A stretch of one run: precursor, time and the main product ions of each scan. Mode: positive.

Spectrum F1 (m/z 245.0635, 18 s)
112.051,1.00
245.065,0.45
118.086,0.22
72.082,0.16
116.070,0.11
128.072,0.11
203.051,0.05
95.024,0.04
113.055,0.04
97.029,0.04
87.045,0.04
98.058,0.04
152.072,0.03
113.034,0.03
94.047,0.03
200.092,0.03

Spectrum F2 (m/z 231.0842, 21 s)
231.084,1.00
97.029,0.14
98.060,0.12
229.155,0.07
194.082,0.05
110.059,0.05
142.087,0.04
86.064,0.04
186.076,0.04
98.037,0.03
142.071,0.03
185.037,0.02
128.071,0.02
148.076,0.02
138.093,0.02
186.055,0.02
128.103,0.02
138.055,0.02
81.034,0.02
100.036,0.02
109.026,0.02
112.011,0.02
125.018,0.02

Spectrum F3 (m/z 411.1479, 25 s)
231.084,1.00
203.053,0.15
232.088,0.10
229.032,0.03

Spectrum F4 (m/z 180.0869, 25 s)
178.086,1.00
85.028,0.34
162.055,0.21
91.055,0.20
163.061,0.20
97.030,0.19
119.049,0.17
136.075,0.17
135.045,0.16
127.037,0.13
150.056,0.11
137.058,0.10
115.054,0.10
69.033,0.09
110.035,0.08
99.044,0.08
133.054,0.07
95.048,0.07
123.043,0.07
105.045,0.06
146.061,0.06
132.080,0.06
134.096,0.06
115.039,0.06
122.059,0.06
165.071,0.06
139.062,0.05
134.059,0.05

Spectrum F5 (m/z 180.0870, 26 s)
178.086,1.00
163.062,0.38
162.055,0.32
91.055,0.22
135.042,0.17
137.060,0.11
136.077,0.11
85.028,0.11
97.029,0.08
95.049,0.07
176.074,0.05
119.050,0.05
115.055,0.04
160.077,0.04
146.062,0.04
123.043,0.04
107.050,0.04
110.036,0.04
105.039,0.04
138.072,0.03
164.067,0.03
69.033,0.03
112.037,0.03
127.038,0.03
161.066,0.03
109.068,0.03
136.050,0.03
117.058,0.03

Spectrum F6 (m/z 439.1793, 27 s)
231.084,1.00
229.032,0.28
232.088,0.10
230.036,0.02

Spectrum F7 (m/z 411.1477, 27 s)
231.084,1.00
229.032,0.32
203.053,0.19
232.088,0.10
230.036,0.03

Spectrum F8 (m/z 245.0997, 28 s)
200.071,1.00
172.076,0.56
218.081,0.37
184.074,0.29
84.044,0.14
230.080,0.11
212.070,0.09
145.065,0.09
152.072,0.09
162.056,0.08
245.099,0.08
72.081,0.07
213.073,0.07
201.077,0.06
160.076,0.06
130.049,0.06
154.068,0.06
97.029,0.06
155.063,0.05
183.067,0.04
184.041,0.04
99.044,0.04
200.037,0.04
156.083,0.04
185.083,0.04
202.086,0.04
173.077,0.04
128.068,0.03

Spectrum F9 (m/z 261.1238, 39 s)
186.092,1.00
184.077,0.37
232.097,0.30
198.092,0.25
244.098,0.23
185.082,0.16
187.097,0.10
183.069,0.08
171.069,0.07
172.075,0.05
214.087,0.05
204.102,0.05
150.053,0.05
159.075,0.05
202.086,0.05
160.079,0.05
156.082,0.04
174.095,0.04
226.087,0.04
170.061,0.04
156.066,0.03
158.092,0.03
108.047,0.03
223.058,0.03
245.093,0.03
188.069,0.03
99.054,0.03
170.095,0.03

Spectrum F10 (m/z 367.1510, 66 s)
230.083,1.00
156.081,0.62
184.076,0.54
144.081,0.51
188.070,0.43
202.086,0.39
170.060,0.29
182.061,0.27
258.113,0.27
160.076,0.25
168.081,0.25
332.113,0.23
130.065,0.20
285.159,0.19
212.071,0.18
229.097,0.17
350.124,0.16
146.062,0.15
276.124,0.14
228.068,0.12
231.083,0.12
157.085,0.12
198.089,0.11
314.105,0.11
196.077,0.11
190.122,0.11
247.110,0.11
132.079,0.10

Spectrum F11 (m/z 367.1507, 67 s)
156.081,1.00
230.081,0.98
184.076,0.67
144.081,0.63
170.061,0.52
202.087,0.46
182.061,0.44
188.071,0.43
258.114,0.41
168.082,0.37
332.113,0.36
130.065,0.29
160.076,0.26
212.071,0.26
229.098,0.26
228.068,0.19
146.062,0.17
350.123,0.15
231.087,0.15
158.096,0.14
132.081,0.14
158.059,0.13
314.102,0.13
198.091,0.13
172.077,0.12
183.066,0.12
247.109,0.12
157.084,0.11

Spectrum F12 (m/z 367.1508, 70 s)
230.081,1.00
156.081,0.86
184.076,0.63
144.081,0.57
188.070,0.49
170.061,0.46
202.086,0.40
160.076,0.34
168.081,0.34
182.059,0.33
258.112,0.32
332.116,0.26
212.072,0.24
130.066,0.22
229.096,0.22
132.082,0.19
158.096,0.16
146.060,0.16
228.065,0.16
172.077,0.15
183.067,0.13
183.092,0.13
198.091,0.12
157.085,0.11
350.122,0.11
247.110,0.11
200.072,0.11
203.090,0.11

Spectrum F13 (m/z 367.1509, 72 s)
156.081,1.00
230.081,0.93
184.077,0.70
144.081,0.58
182.061,0.45
188.071,0.44
202.087,0.39
258.112,0.37
168.081,0.33
170.061,0.32
212.073,0.30
332.114,0.29
146.060,0.26
130.066,0.26
160.074,0.24
285.160,0.22
157.085,0.20
132.080,0.19
228.065,0.18
276.123,0.18
190.124,0.18
183.070,0.17
350.123,0.15
198.090,0.15
240.106,0.13
229.097,0.13
172.077,0.13
200.071,0.13

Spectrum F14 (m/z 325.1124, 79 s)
144.081,1.00
163.039,0.15
145.084,0.14
127.039,0.11
147.046,0.10
174.078,0.08
156.080,0.06
145.048,0.06
85.029,0.06
185.107,0.05
288.124,0.05
97.029,0.03
276.121,0.03
132.085,0.03
135.044,0.03
115.041,0.03
157.085,0.03

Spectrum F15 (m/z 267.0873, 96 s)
105.034,1.00
120.082,0.20
106.039,0.10
127.037,0.06
98.976,0.05
103.053,0.05
77.039,0.05
99.044,0.04
97.029,0.04
109.026,0.03
110.978,0.03
136.063,0.03

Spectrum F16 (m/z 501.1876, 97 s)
144.081,1.00
217.098,0.72
145.084,0.15
218.100,0.14
163.041,0.02

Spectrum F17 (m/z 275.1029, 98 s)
184.076,1.00
156.081,0.54
202.086,0.53
159.092,0.22
144.081,0.15
129.071,0.14
118.064,0.10
168.082,0.08
240.067,0.07
185.079,0.07
146.065,0.06
130.064,0.06
198.055,0.06
170.059,0.05
157.092,0.05
188.074,0.05
194.059,0.05
212.072,0.05
203.093,0.04
131.048,0.04
160.087,0.04
132.046,0.04
97.027,0.04
186.087,0.03

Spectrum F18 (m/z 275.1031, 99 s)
184.076,1.00
202.087,0.45
156.081,0.43
159.091,0.15
168.079,0.14
185.078,0.09
157.081,0.08
118.066,0.08
170.059,0.07
130.066,0.07
183.093,0.06
166.063,0.05
129.071,0.05
212.072,0.05
144.079,0.05
188.069,0.05
194.062,0.05
185.107,0.04
158.097,0.04
240.063,0.04
203.091,0.04
169.078,0.04
146.062,0.03
196.084,0.03

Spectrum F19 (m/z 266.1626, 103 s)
123.044,1.00
112.112,0.25
222.115,0.23
105.033,0.19
165.056,0.10
129.141,0.09
137.059,0.05
120.080,0.04
84.081,0.04
124.049,0.04
223.119,0.04
123.019,0.03
95.048,0.03

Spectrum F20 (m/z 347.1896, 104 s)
123.044,1.00
165.055,0.36
222.113,0.20
345.143,0.14
124.048,0.09
137.060,0.08
327.138,0.08
293.191,0.05
85.031,0.05
189.055,0.05
140.069,0.04
127.037,0.04
145.051,0.03
223.115,0.03
203.072,0.03

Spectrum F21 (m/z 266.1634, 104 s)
123.045,1.00
222.113,0.25
112.113,0.15
124.048,0.07
105.035,0.05
223.116,0.05
129.140,0.05
165.055,0.05
137.061,0.05
84.081,0.03

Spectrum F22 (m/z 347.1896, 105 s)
123.044,1.00
222.114,0.41
345.149,0.24
165.053,0.24
124.048,0.10
137.061,0.10
112.114,0.09
327.136,0.08
237.104,0.06
140.071,0.05
166.088,0.05
223.122,0.05
156.074,0.05
189.055,0.05
183.065,0.05
129.137,0.04
144.067,0.04

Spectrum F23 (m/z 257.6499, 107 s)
170.061,1.00
188.072,0.35
142.065,0.22
123.046,0.11
145.075,0.09
118.066,0.09
115.056,0.06
160.075,0.06
170.099,0.05
171.063,0.05

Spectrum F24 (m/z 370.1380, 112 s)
192.089,1.00
238.094,0.51
193.088,0.10
163.040,0.06
178.070,0.06
206.108,0.05
146.062,0.04
228.102,0.03
175.060,0.03
112.113,0.03
220.089,0.03
334.129,0.03

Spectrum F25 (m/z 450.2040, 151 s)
195.065,1.00
151.040,0.32
196.070,0.09
145.051,0.06
127.039,0.05
85.031,0.05

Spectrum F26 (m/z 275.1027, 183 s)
184.076,1.00
156.081,0.47
202.086,0.40
159.092,0.17
168.081,0.15
185.079,0.11
130.066,0.09
129.069,0.07
118.065,0.06
194.062,0.06
157.085,0.05
203.090,0.04
183.092,0.04
167.072,0.04
240.066,0.04
212.071,0.04
144.081,0.04
188.074,0.03
142.068,0.03
198.056,0.03
166.065,0.03
170.062,0.03
196.076,0.02
185.106,0.02

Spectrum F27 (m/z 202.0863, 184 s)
156.081,1.00
129.070,0.89
184.076,0.43
128.061,0.28
155.064,0.21
154.064,0.18
182.081,0.09
130.067,0.08
115.054,0.08
157.084,0.06
185.082,0.06
202.086,0.06
146.061,0.05
141.058,0.04

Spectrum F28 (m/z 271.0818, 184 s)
184.076,1.00
198.091,0.64
156.080,0.62
202.087,0.27
168.081,0.15
159.091,0.13
130.066,0.11
129.071,0.11
199.097,0.09
170.093,0.08
121.028,0.07
212.073,0.06
183.091,0.06
229.095,0.06
166.065,0.05
145.027,0.05
155.074,0.05
185.108,0.05
167.072,0.04
177.053,0.04
154.067,0.04
183.068,0.04
194.061,0.04
188.070,0.04
144.080,0.04
115.053,0.04
142.066,0.04
147.043,0.04

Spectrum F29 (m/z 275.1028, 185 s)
184.076,1.00
156.081,0.49
202.086,0.43
159.092,0.16
168.081,0.12
129.072,0.10
130.066,0.09
185.078,0.09
240.065,0.07
203.089,0.06
118.065,0.06
194.061,0.05
157.084,0.05
212.070,0.04
144.081,0.04
183.091,0.04
170.063,0.04
198.055,0.04
128.064,0.04
166.066,0.03
167.075,0.03
153.017,0.03
142.065,0.03
146.059,0.03
188.072,0.02
229.097,0.02
169.087,0.02

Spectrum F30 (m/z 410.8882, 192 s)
409.183,1.00
173.130,0.70
136.075,0.61
110.071,0.39
229.119,0.28
203.052,0.26
267.113,0.21
143.081,0.21
200.101,0.14
128.108,0.12
101.069,0.12
129.106,0.12
239.113,0.11
292.133,0.10
181.098,0.10
174.130,0.09
86.058,0.09
276.157,0.08
246.171,0.08
125.097,0.08
231.142,0.08
258.143,0.07
207.112,0.07
129.069,0.07
247.181,0.07
201.125,0.07
408.199,0.07
194.090,0.07

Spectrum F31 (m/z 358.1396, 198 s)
156.081,1.00
229.096,0.23
120.080,0.17
320.150,0.15
146.060,0.12
157.083,0.12
183.092,0.12
135.081,0.11
168.079,0.10
143.118,0.10
285.126,0.10
246.110,0.09
132.078,0.09
177.052,0.09
145.025,0.08
158.093,0.08
198.093,0.07
264.125,0.07
358.140,0.07
163.077,0.06
202.087,0.06
199.088,0.05
194.110,0.05
85.028,0.04

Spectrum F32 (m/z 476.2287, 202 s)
221.081,1.00
222.084,0.15
177.055,0.11
417.155,0.05
145.029,0.03
476.229,0.02

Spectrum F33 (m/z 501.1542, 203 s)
207.065,1.00
133.043,0.91
175.039,0.30
501.153,0.20
208.069,0.14
351.107,0.07
147.044,0.07
295.096,0.06
134.046,0.06
119.049,0.04
135.041,0.04
176.043,0.04
221.079,0.04
369.118,0.03
177.054,0.02

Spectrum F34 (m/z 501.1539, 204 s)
207.066,1.00
133.043,0.84
175.040,0.32
501.155,0.17
208.069,0.11
295.096,0.08
221.082,0.07
147.044,0.07
163.038,0.06
134.044,0.06
176.042,0.06
351.109,0.05
230.137,0.03
135.039,0.03
119.049,0.03
369.122,0.03
157.042,0.02
212.130,0.02
177.054,0.02

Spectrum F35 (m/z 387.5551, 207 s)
129.103,1.00
218.149,0.67
173.128,0.59
147.113,0.59
217.134,0.51
120.081,0.44
221.129,0.44
70.065,0.42
130.086,0.41
84.081,0.38
141.102,0.38
200.139,0.33
245.129,0.31
346.176,0.29
354.216,0.25
201.123,0.21
326.216,0.20
368.228,0.20
231.114,0.20
205.123,0.19
182.129,0.17
328.164,0.17
297.191,0.16
299.172,0.16
212.140,0.15
155.117,0.15
186.126,0.15
169.098,0.14

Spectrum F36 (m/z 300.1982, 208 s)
162.092,1.00
211.087,0.32
283.108,0.30
166.086,0.27
178.086,0.27
190.087,0.21
208.097,0.20
202.107,0.18
185.070,0.18
239.081,0.17
196.095,0.14
163.095,0.14
145.049,0.13
148.075,0.12
150.091,0.10
102.092,0.10
123.118,0.10
122.060,0.10
265.099,0.07
167.062,0.07
216.124,0.07
247.085,0.07
179.087,0.07
235.089,0.07
236.094,0.07
284.104,0.06
149.082,0.06
87.045,0.06

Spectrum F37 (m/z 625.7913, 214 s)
592.384,1.00
616.786,0.66
623.031,0.46
617.288,0.45
593.387,0.39
145.050,0.34
535.760,0.33
622.028,0.28
536.262,0.20
617.790,0.17
163.060,0.17
127.039,0.14
115.039,0.13
133.049,0.11
97.028,0.10
85.028,0.10
610.395,0.09
624.033,0.08
594.389,0.08
430.331,0.07
536.762,0.06
618.290,0.06
295.102,0.05
241.071,0.04
540.004,0.04
611.400,0.04
541.007,0.04
259.079,0.03

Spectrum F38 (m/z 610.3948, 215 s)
592.384,1.00
593.386,0.37
430.334,0.13
594.391,0.07
431.333,0.04
610.395,0.03
145.049,0.02
163.063,0.02

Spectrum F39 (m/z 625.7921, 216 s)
623.032,1.00
622.028,0.68
624.032,0.19
592.385,0.16
540.004,0.11
616.787,0.10
541.008,0.09
617.287,0.09
145.049,0.08
535.759,0.07
593.390,0.06
477.989,0.06
536.263,0.05
393.971,0.04
558.014,0.04
475.992,0.04
617.789,0.03
455.984,0.03
610.398,0.03
413.976,0.03
559.018,0.03
115.039,0.03
478.993,0.03
163.060,0.03
127.039,0.02
331.954,0.02
430.332,0.02
97.029,0.02

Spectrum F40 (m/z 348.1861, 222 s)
123.044,1.00
222.112,0.73
293.186,0.28
165.055,0.13
223.117,0.09
124.047,0.08
112.112,0.06
137.061,0.06
294.187,0.06
129.140,0.04

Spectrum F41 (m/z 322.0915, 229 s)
240.064,1.00
146.061,0.40
196.074,0.37
184.074,0.34
214.085,0.29
212.071,0.23
120.080,0.19
268.060,0.18
131.050,0.16
258.076,0.14
216.066,0.14
241.068,0.13
230.080,0.13
85.027,0.11
119.048,0.11
198.055,0.10
103.053,0.08
128.046,0.06
141.071,0.06
279.076,0.05
202.106,0.05
184.045,0.05
145.050,0.05
143.092,0.05
137.060,0.04
149.066,0.04
208.082,0.04
156.085,0.04

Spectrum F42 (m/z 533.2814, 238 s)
526.757,1.00
412.320,0.76
414.336,0.64
527.761,0.49
527.259,0.45
112.076,0.37
145.050,0.35
191.145,0.34
413.328,0.31
209.153,0.24
127.037,0.24
528.266,0.23
163.059,0.19
415.340,0.19
109.029,0.17
115.037,0.17
531.267,0.16
173.129,0.14
120.080,0.13
97.028,0.13
129.105,0.12
255.210,0.11
73.029,0.11
147.119,0.11
212.063,0.11
135.081,0.11
259.083,0.10
163.038,0.10

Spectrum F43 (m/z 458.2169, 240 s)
381.133,1.00
399.143,0.37
369.133,0.28
382.136,0.27
309.112,0.11
400.146,0.10
277.088,0.07
366.109,0.07
145.050,0.07
370.138,0.06
458.219,0.05
115.039,0.05
127.038,0.04
97.028,0.04
383.141,0.04
85.028,0.03
133.049,0.03
291.100,0.03
137.059,0.03
305.115,0.03
349.106,0.03
294.089,0.03
290.095,0.03
163.061,0.03
161.059,0.03
249.089,0.03
245.096,0.03
350.113,0.02

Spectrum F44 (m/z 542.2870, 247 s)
448.342,1.00
430.331,0.99
535.760,0.85
145.049,0.67
457.206,0.40
255.209,0.39
431.334,0.39
127.038,0.33
449.344,0.29
536.261,0.28
273.220,0.27
85.028,0.27
97.028,0.25
115.039,0.23
163.060,0.21
435.271,0.20
256.214,0.19
133.049,0.18
457.707,0.15
536.763,0.14
161.131,0.11
147.117,0.11
432.339,0.10
282.180,0.10
169.100,0.10
73.029,0.09
436.274,0.08
274.222,0.08

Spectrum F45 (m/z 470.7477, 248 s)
432.347,1.00
470.747,0.67
461.741,0.42
433.351,0.31
462.244,0.23
162.128,0.20
145.049,0.18
414.335,0.15
140.106,0.11
85.029,0.09
462.747,0.09
127.037,0.08
97.029,0.07
452.736,0.07
434.351,0.06
415.339,0.05
163.061,0.04
309.084,0.03
91.039,0.03
453.242,0.03
391.182,0.03
396.328,0.03
163.114,0.03
291.077,0.03
166.124,0.02
109.027,0.02
255.210,0.02

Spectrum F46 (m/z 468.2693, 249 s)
432.347,1.00
461.742,0.49
433.350,0.30
462.243,0.21
162.127,0.19
414.335,0.17
145.049,0.15
140.107,0.10
452.737,0.08
127.039,0.08
85.028,0.06
163.060,0.06
434.354,0.06
415.341,0.04
91.039,0.04
462.741,0.04
291.074,0.03
97.031,0.03
453.241,0.03
163.131,0.03
347.096,0.03
391.183,0.03
396.325,0.03
247.088,0.02
309.085,0.02
397.333,0.02
109.029,0.02

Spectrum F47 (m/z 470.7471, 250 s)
432.346,1.00
470.748,0.56
461.740,0.43
433.351,0.27
462.244,0.24
162.127,0.21
127.039,0.18
291.074,0.17
85.029,0.16
414.333,0.16
145.050,0.14
462.748,0.12
140.108,0.09
97.027,0.08
247.088,0.08
163.059,0.07
415.332,0.07
453.232,0.06
91.039,0.05
163.130,0.05
120.082,0.05
309.087,0.05
452.737,0.04
469.235,0.04
434.348,0.04
391.184,0.04
263.085,0.04
109.102,0.03

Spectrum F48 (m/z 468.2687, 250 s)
432.348,1.00
461.738,0.55
433.349,0.42
462.245,0.21
162.129,0.20
140.106,0.19
414.333,0.19
145.047,0.17
127.040,0.16
291.075,0.15
97.027,0.12
85.030,0.11
434.354,0.08
415.338,0.07
247.089,0.07
462.747,0.07
452.740,0.07
163.064,0.06
123.080,0.06
396.323,0.06
81.034,0.05
147.119,0.05
120.082,0.04
453.241,0.04
136.076,0.04
215.176,0.04
191.180,0.04
347.105,0.04

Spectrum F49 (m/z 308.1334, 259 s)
159.065,1.00
99.044,0.35
156.077,0.32
137.059,0.21
108.044,0.16
156.009,0.15
173.060,0.14
92.047,0.08
115.038,0.07
138.060,0.06
154.062,0.05
261.149,0.05

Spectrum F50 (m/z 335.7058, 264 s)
147.043,1.00
205.087,0.39
187.076,0.23
119.049,0.17
206.090,0.14
262.145,0.13
188.164,0.10
148.046,0.06
135.047,0.06
333.209,0.06

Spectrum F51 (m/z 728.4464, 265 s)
728.447,1.00
537.295,0.92
205.086,0.63
262.143,0.33
538.298,0.31
276.159,0.15
333.217,0.14
147.044,0.10
206.089,0.09
539.297,0.07
187.073,0.05
263.147,0.04
314.138,0.04
315.203,0.04
670.405,0.04
192.160,0.04
277.164,0.03
415.325,0.03
315.143,0.03
334.222,0.03
112.112,0.02

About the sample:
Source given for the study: food metagenome
Acquired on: maXis
Study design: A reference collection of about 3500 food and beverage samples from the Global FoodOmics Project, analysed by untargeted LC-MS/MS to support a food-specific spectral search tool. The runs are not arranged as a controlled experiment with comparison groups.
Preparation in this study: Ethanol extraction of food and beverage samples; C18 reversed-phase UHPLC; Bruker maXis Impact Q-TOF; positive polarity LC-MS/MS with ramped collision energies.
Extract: ethanol
Method: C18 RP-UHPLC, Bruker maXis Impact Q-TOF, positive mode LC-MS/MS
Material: food and beverage
Data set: Global Foodomics dataset 3500
Tags: food
